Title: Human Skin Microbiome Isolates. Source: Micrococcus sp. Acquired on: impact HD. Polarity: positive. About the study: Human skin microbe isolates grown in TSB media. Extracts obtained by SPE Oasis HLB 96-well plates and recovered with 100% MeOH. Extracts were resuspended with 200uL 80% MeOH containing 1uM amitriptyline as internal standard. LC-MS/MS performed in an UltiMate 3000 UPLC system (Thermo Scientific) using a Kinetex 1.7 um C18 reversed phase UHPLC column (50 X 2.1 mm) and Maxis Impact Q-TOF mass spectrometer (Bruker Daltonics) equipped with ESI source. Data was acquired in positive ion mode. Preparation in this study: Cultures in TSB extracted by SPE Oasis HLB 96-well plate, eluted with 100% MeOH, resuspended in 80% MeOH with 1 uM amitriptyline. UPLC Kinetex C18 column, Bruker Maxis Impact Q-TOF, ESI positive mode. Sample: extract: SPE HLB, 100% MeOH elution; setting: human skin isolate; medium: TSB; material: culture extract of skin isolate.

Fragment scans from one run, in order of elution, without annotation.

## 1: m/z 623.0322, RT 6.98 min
125.9655 = 5%
269.9231 = 5%
289.9297 = 8%
331.9440 = 11%
349.9553 = 4%
351.9500 = 8%
353.9489 = 6%
373.9587 = 4%
393.9636 = 23%
395.9593 = 5%
413.9706 = 16%
415.9671 = 13%
455.9828 = 19%
457.9777 = 6%
475.9894 = 20%
477.9859 = 38%
540.0039 = 100%
541.0050 = 9%
558.0150 = 33%
623.0317 = 95%

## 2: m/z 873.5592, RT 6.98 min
194.9848 = 2%
509.4479 = 1%
645.3501 = 1%
703.4506 = 2%
711.4979 = 1%
725.4393 = 1%
873.5583 = 100%

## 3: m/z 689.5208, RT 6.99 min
84.9974 = 16%
95.0557 = 20%
97.0719 = 17%
109.0014 = 24%
109.0744 = 19%
111.0897 = 18%
127.0129 = 28%
137.1091 = 17%
145.0262 = 51%
194.9834 = 68%
211.1897 = 50%
225.2045 = 20%
285.2319 = 16%
355.2393 = 66%
369.2542 = 58%
370.2590 = 17%
373.2502 = 28%
387.2648 = 22%
495.4370 = 23%
521.4495 = 23%
686.4391 = 100%
687.4424 = 25%

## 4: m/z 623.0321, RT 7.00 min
287.9356 = 4%
289.9290 = 7%
290.9142 = 4%
291.9267 = 4%
331.9447 = 12%
351.9508 = 10%
352.9355 = 4%
353.9456 = 5%
373.9557 = 4%
391.9683 = 4%
393.9634 = 22%
413.9715 = 13%
415.9664 = 13%
455.9833 = 19%
457.9791 = 6%
475.9892 = 21%
477.9851 = 39%
478.9844 = 4%
540.0046 = 100%
541.0047 = 7%
558.0147 = 32%
623.0318 = 90%

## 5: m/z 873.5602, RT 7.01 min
194.9852 = 4%
198.9561 = 1%
509.4503 = 1%
510.4536 = 1%
631.3271 = 1%
703.4573 = 2%
704.4669 = 1%
711.4998 = 1%
725.4391 = 1%
873.5581 = 100%

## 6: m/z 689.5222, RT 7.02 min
84.9979 = 11%
95.0577 = 8%
109.0002 = 7%
109.0732 = 7%
111.0904 = 7%
123.0911 = 6%
125.1068 = 6%
127.0132 = 11%
137.1080 = 6%
145.0246 = 21%
194.9833 = 36%
211.1864 = 24%
355.2388 = 17%
369.2546 = 20%
373.2448 = 6%
387.2664 = 6%
495.4371 = 10%
521.4540 = 7%
523.4640 = 7%
685.4331 = 7%
686.4408 = 100%
687.4386 = 19%

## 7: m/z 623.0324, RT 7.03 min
125.9662 = 4%
269.9242 = 4%
287.9344 = 4%
289.9307 = 6%
290.9149 = 4%
331.9434 = 13%
333.9412 = 5%
349.9557 = 4%
351.9515 = 9%
373.9570 = 5%
393.9641 = 22%
395.9595 = 4%
413.9703 = 15%
415.9666 = 12%
455.9828 = 18%
457.9798 = 5%
475.9901 = 24%
477.9849 = 37%
540.0039 = 100%
541.0078 = 8%
558.0153 = 31%
623.0314 = 86%

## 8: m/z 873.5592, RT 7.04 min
190.9065 = 1%
194.9841 = 9%
198.9527 = 1%
475.2330 = 1%
509.4554 = 2%
510.4549 = 1%
531.4363 = 1%
703.4545 = 4%
704.4589 = 1%
725.4276 = 1%
726.4512 = 1%
754.4718 = 1%
873.5602 = 100%

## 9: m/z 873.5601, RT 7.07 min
194.9835 = 17%
195.9822 = 2%
198.9577 = 2%
509.4569 = 2%
510.4673 = 2%
511.4677 = 1%
703.4506 = 5%
704.4641 = 3%
725.4321 = 4%
726.4444 = 1%
753.4615 = 1%
873.5599 = 100%

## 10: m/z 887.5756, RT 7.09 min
194.9848 = 3%
198.9540 = 1%
523.4707 = 1%
571.3127 = 1%
717.4658 = 2%
718.4730 = 1%
725.4341 = 1%
887.5749 = 100%

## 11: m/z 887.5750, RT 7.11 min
194.9841 = 1%
369.2569 = 1%
388.2697 = 1%
887.5741 = 100%

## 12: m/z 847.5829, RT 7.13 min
95.0565 = 9%
109.0005 = 12%
109.0738 = 6%
111.0861 = 5%
127.0136 = 12%
145.0275 = 5%
183.0456 = 13%
184.0490 = 5%
201.0565 = 8%
207.1938 = 6%
225.2062 = 12%
297.2339 = 15%
299.2468 = 100%
300.2530 = 29%
327.2464 = 14%
328.2484 = 5%
369.2556 = 84%
370.2570 = 18%
407.2700 = 6%
425.2852 = 6%
523.4625 = 5%
845.6047 = 6%

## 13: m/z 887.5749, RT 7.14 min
887.5753 = 100%

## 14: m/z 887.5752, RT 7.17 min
194.9831 = 1%
717.4678 = 1%
725.4312 = 1%
887.5749 = 100%

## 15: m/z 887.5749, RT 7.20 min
194.9858 = 1%
198.9545 = 1%
370.2588 = 1%
571.3108 = 1%
717.4718 = 1%
725.4346 = 1%
887.5751 = 100%

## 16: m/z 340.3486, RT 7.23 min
83.0536 = 5%
88.0448 = 9%
97.0720 = 5%
102.0638 = 12%
109.0715 = 5%
163.0115 = 5%
256.2531 = 17%
338.3324 = 6%
340.3494 = 100%

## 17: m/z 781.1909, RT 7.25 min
149.0219 = 2%
184.0518 = 3%
223.0470 = 4%
224.0485 = 3%
281.0370 = 3%
299.0506 = 7%
300.0520 = 6%
301.0488 = 4%
355.0619 = 10%
356.0611 = 9%
357.0595 = 14%
359.0206 = 6%
360.0212 = 5%
361.0176 = 4%
371.0930 = 3%
372.0930 = 4%
373.0936 = 4%
431.0802 = 3%
523.4667 = 3%
537.4836 = 4%
725.4410 = 3%
781.1899 = 100%

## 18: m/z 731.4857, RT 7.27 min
176.9723 = 3%
194.9843 = 100%
195.9871 = 3%
535.4730 = 4%
537.4860 = 12%
538.4907 = 3%
559.4639 = 4%
686.4427 = 3%
687.4468 = 8%
729.4704 = 3%
731.4855 = 10%

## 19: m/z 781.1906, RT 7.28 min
184.0536 = 4%
223.0469 = 8%
225.0271 = 3%
284.9981 = 5%
299.0500 = 9%
300.0526 = 4%
301.0464 = 5%
355.0619 = 14%
356.0628 = 9%
357.0593 = 12%
358.0608 = 4%
359.0203 = 6%
360.0198 = 4%
361.0189 = 6%
371.0934 = 4%
372.0930 = 3%
373.0873 = 5%
431.0827 = 4%
523.4720 = 4%
537.4936 = 3%
725.4436 = 5%
781.1914 = 100%

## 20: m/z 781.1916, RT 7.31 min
122.0708 = 6%
184.0515 = 5%
198.9565 = 6%
223.0498 = 8%
282.0374 = 3%
284.9989 = 7%
285.9977 = 4%
299.0540 = 6%
301.0482 = 6%
355.0610 = 16%
356.0626 = 12%
357.0602 = 6%
359.0206 = 7%
360.0222 = 5%
361.0191 = 5%
372.0936 = 4%
523.4675 = 5%
537.4816 = 7%
551.3370 = 3%
725.4345 = 13%
726.4385 = 5%
781.1887 = 100%

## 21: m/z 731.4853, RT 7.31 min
176.9736 = 2%
194.9845 = 100%
195.9866 = 3%
535.4700 = 5%
537.4870 = 11%
538.4886 = 4%
559.4695 = 3%
686.4380 = 4%
687.4453 = 17%
688.4468 = 3%
729.4742 = 5%
731.4858 = 10%

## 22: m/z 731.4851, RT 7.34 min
194.9841 = 100%
195.9877 = 4%
535.4730 = 3%
537.4861 = 13%
538.4874 = 3%
559.4645 = 3%
686.4453 = 5%
687.4429 = 14%
688.4480 = 3%
729.4687 = 4%
731.4830 = 11%

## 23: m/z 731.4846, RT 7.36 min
123.0896 = 2%
176.9713 = 3%
194.9842 = 100%
195.9887 = 2%
269.2357 = 3%
535.4640 = 2%
536.4714 = 3%
537.4854 = 12%
538.4911 = 6%
539.4993 = 2%
559.4635 = 4%
560.4698 = 3%
686.4385 = 4%
687.4446 = 17%
688.4468 = 4%
728.5009 = 2%
729.4762 = 4%
731.4824 = 11%

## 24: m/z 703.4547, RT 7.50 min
97.0714 = 2%
123.0902 = 2%
176.9726 = 2%
194.9839 = 100%
195.9879 = 3%
509.4536 = 18%
510.4572 = 10%
511.4673 = 2%
531.4386 = 4%
535.4709 = 2%
701.4308 = 2%
703.4557 = 21%

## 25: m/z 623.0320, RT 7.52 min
287.9362 = 5%
289.9310 = 7%
290.9168 = 4%
309.9418 = 5%
331.9444 = 13%
333.9417 = 5%
351.9516 = 10%
373.9546 = 5%
393.9656 = 24%
395.9578 = 5%
413.9714 = 17%
415.9664 = 16%
455.9841 = 25%
457.9798 = 5%
475.9899 = 24%
477.9858 = 42%
540.0034 = 100%
541.0061 = 11%
558.0150 = 37%
623.0317 = 96%

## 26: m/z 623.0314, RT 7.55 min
269.9224 = 5%
289.9324 = 7%
291.9292 = 5%
329.9489 = 5%
331.9440 = 13%
351.9528 = 10%
353.9470 = 6%
373.9565 = 6%
393.9637 = 22%
395.9598 = 4%
413.9704 = 13%
415.9658 = 15%
455.9828 = 18%
457.9787 = 7%
475.9893 = 24%
477.9840 = 43%
540.0040 = 100%
541.0051 = 10%
558.0134 = 35%
623.0305 = 98%

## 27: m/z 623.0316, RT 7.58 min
287.9361 = 5%
289.9313 = 6%
291.9274 = 5%
329.9474 = 6%
331.9434 = 13%
351.9512 = 12%
353.9486 = 6%
373.9553 = 5%
393.9646 = 24%
395.9597 = 5%
411.9766 = 5%
413.9704 = 17%
415.9671 = 14%
455.9824 = 21%
457.9810 = 8%
475.9895 = 25%
477.9859 = 44%
478.9841 = 5%
540.0040 = 100%
541.0051 = 10%
558.0154 = 35%
623.0315 = 98%

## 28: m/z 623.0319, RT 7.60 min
247.9171 = 4%
269.9220 = 5%
289.9319 = 5%
331.9443 = 12%
351.9523 = 8%
353.9462 = 5%
393.9632 = 16%
395.9591 = 5%
413.9719 = 14%
415.9666 = 13%
455.9821 = 18%
457.9761 = 5%
475.9907 = 20%
477.9859 = 39%
540.0046 = 100%
541.0064 = 9%
558.0160 = 28%
623.0319 = 98%

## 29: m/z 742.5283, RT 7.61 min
194.9851 = 21%
198.9556 = 19%
216.9695 = 4%
255.2181 = 37%
256.2191 = 7%
283.2513 = 100%
284.2560 = 18%
311.2833 = 45%
312.2831 = 22%
313.2923 = 4%
340.3114 = 25%
341.3169 = 8%
352.2753 = 5%
368.3418 = 11%
380.3050 = 7%
408.3342 = 5%
551.5031 = 5%
618.5419 = 12%
619.5439 = 5%
739.4528 = 23%
740.4575 = 14%
742.5294 = 62%

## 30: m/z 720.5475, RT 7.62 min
137.1090 = 3%
176.9742 = 3%
194.9843 = 100%
195.9865 = 6%
198.9569 = 10%
255.2172 = 37%
256.2169 = 3%
283.2512 = 90%
284.2549 = 17%
311.2826 = 30%
312.2870 = 13%
497.2769 = 25%
498.2776 = 7%
523.4669 = 13%
524.4739 = 3%
525.4701 = 2%
545.4512 = 4%
607.3941 = 2%
685.4395 = 2%
717.4611 = 11%
718.4637 = 6%
720.5435 = 12%
